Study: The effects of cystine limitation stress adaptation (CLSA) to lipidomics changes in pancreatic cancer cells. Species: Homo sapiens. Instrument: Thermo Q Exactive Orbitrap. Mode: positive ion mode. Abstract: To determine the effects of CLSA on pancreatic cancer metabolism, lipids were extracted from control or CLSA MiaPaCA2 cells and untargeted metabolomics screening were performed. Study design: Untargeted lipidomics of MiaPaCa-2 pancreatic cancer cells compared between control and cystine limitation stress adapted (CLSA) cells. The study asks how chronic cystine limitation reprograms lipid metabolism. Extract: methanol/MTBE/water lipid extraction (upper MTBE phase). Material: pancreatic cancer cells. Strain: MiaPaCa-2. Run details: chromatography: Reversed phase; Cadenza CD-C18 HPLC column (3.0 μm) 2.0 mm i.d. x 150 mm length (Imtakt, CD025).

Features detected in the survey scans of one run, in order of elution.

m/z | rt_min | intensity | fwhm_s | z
382.3316 | 3.79 | 5.3e5 | 40 | -
258.1701 | 3.79 | 4.8e5 | 55 | -
409.2264 | 3.79 | 3.7e5 | 16 | -
370.2953 | 3.83 | 2.3e6 | 20 | 1
302.2690 | 3.83 | 1.0e6 | 19 | -
400.3787 | 3.83 | 9.8e5 | 27 | -
386.3630 | 3.83 | 9.2e5 | 22 | -
282.2790 | 3.83 | 6.8e5 | 19 | -
358.3316 | 3.83 | 6.8e5 | 24 | -
344.3160 | 3.83 | 5.9e5 | 27 | -
482.3248 | 3.83 | 4.7e5 | 12 | -
354.3003 | 3.83 | 4.0e5 | 28 | -
450.3579 | 3.83 | 3.6e5 | 31 | -
327.1416 | 3.83 | 3.6e5 | 133 | -
300.2898 | 3.88 | 5.2e6 | 19 | 1
281.2952 | 3.88 | 3.1e6 | 17 | 1
326.2690 | 3.88 | 2.7e6 | 16 | 1
506.3845 | 3.88 | 1.8e6 | 22 | -
410.3630 | 3.92 | 1.8e6 | 35 | -
396.3473 | 3.92 | 7.0e5 | 38 | -
142.1228 | 3.92 | 6.7e5 | 94 | -
466.3292 | 3.96 | 3.6e6 | 15 | 1
402.3215 | 3.96 | 2.8e6 | 18 | 1
422.2902 | 3.96 | 2.1e6 | 20 | 1
486.4157 | 3.96 | 1.5e6 | 18 | 1
228.2323 | 3.96 | 1.3e6 | 15 | -
368.3160 | 3.96 | 1.0e6 | 38 | -
444.3685 | 3.96 | 1.0e6 | 18 | -
492.3679 | 3.96 | 8.9e5 | 33 | -
464.3375 | 3.96 | 8.9e5 | 20 | -
478.3528 | 3.96 | 8.3e5 | 17 | -
508.4004 | 3.96 | 5.9e5 | 31 | -
430.3530 | 3.96 | 5.4e5 | 30 | -
488.2855 | 3.96 | 4.3e5 | 46 | -
186.0439 | 3.96 | 4.1e5 | 15 | -
333.2102 | 3.96 | 3.5e5 | 58 | -
507.3877 | 3.99 | 6.0e5 | 17 | -
465.3428 | 3.99 | 5.5e5 | 14 | -
279.2795 | 3.99 | 4.1e5 | 15 | -
472.3999 | 4.04 | 7.7e5 | 21 | -
